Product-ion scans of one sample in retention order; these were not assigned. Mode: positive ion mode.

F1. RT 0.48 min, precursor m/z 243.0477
84.082,61 93.035,57 111.044,104 121.029,98 128.103,54 135.045,50 150.053,93 151.042,61 152.069,90 196.096,93
198.110,65 241.155,999

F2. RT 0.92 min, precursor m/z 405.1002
144.077,56 146.060,159 159.091,78 188.071,999 189.070,83 203.057,85 205.097,293 223.062,55 227.163,49 243.044,53
405.101,422

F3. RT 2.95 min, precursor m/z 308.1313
126.037,54 137.039,111 139.020,585 139.113,46 140.022,48 146.027,106 163.112,46 165.037,999 166.041,129 185.084,44
193.030,85 206.063,217 211.042,47 252.067,139 262.122,41 308.130,265

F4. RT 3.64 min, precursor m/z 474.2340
115.036,72 123.116,270 131.082,74 149.061,52 159.065,211 160.071,85 161.096,72 176.088,66 177.089,58 203.055,61
205.082,89 216.123,999 217.127,113 242.138,65 260.113,310 311.076,63 474.231,242

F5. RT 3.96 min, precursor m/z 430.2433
84.082,43 99.043,56 102.091,54 115.042,75 123.116,213 159.064,336 176.092,77 216.123,999 217.125,75 242.136,72
430.242,143

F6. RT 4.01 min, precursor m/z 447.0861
139.038,365 149.024,71 164.015,65 165.022,63 167.033,210 168.035,43 177.024,999 178.030,538 179.016,53 179.034,67
206.025,670 207.032,126 208.040,57 263.051,44 287.053,153 293.071,48 298.054,54 326.048,291 327.048,87 328.040,44
344.058,932 345.062,321 346.057,77 401.081,149 447.084,194

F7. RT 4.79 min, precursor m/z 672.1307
392.110,65 416.112,55 417.117,96 418.128,999 419.131,246 420.136,53 422.077,65 430.069,43 448.086,172 449.088,58
450.105,74 519.133,45 520.146,124 535.113,45 551.111,88 552.113,41 553.127,93 672.131,184

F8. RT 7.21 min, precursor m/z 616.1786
203.052,46 331.953,66 393.970,54 413.975,68 455.993,67 475.985,47 477.986,151 540.005,252 555.163,45 557.163,480
558.018,133 558.166,264 559.171,63 614.180,169 616.177,999

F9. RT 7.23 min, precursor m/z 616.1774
279.033,31 365.134,35 393.971,32 411.980,29 413.975,39 415.975,37 455.987,46 475.987,28 477.997,47 540.009,143
557.162,310 558.018,88 558.172,114 614.184,118 616.175,999

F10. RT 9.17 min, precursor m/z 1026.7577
120.967,130 306.284,93 308.291,106 309.300,52 328.260,88 424.220,62 426.238,999 427.243,279 428.253,543 429.254,98
439.224,51 457.234,89 599.511,140 600.508,89 601.517,175 602.525,91 621.487,355 622.490,123 623.502,331 624.505,133
719.463,471 720.472,130 721.475,386 722.484,162 1022.709,70 1023.722,52 1024.726,93 1026.747,398

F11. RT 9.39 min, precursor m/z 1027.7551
120.965,207 308.295,61 328.262,120 426.239,999 427.240,148 428.254,598 429.255,119 439.225,67 457.236,47 599.502,138
600.505,58 601.517,220 602.520,81 621.484,328 622.490,147 623.499,313 624.500,130 719.461,383 720.469,149 721.478,490
722.482,167 1024.730,66 1025.728,56 1027.754,158

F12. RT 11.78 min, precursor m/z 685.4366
670.783,10 671.113,13 685.436,999

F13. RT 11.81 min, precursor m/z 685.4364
671.120,9 685.436,999

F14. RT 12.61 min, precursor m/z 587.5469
585.532,328 587.549,999

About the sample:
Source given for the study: food metagenome
Acquired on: maXis
Run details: setting: solid material, frozen; material: Persimmon_raw; extract: ethanol-water (19:1); method: C18 reverse phase UHPLC, ESI positive, Bruker maXis impact HD; food category: food_source_plant
Dataset: GFOP - Food - Beverage - Data set 1
Repository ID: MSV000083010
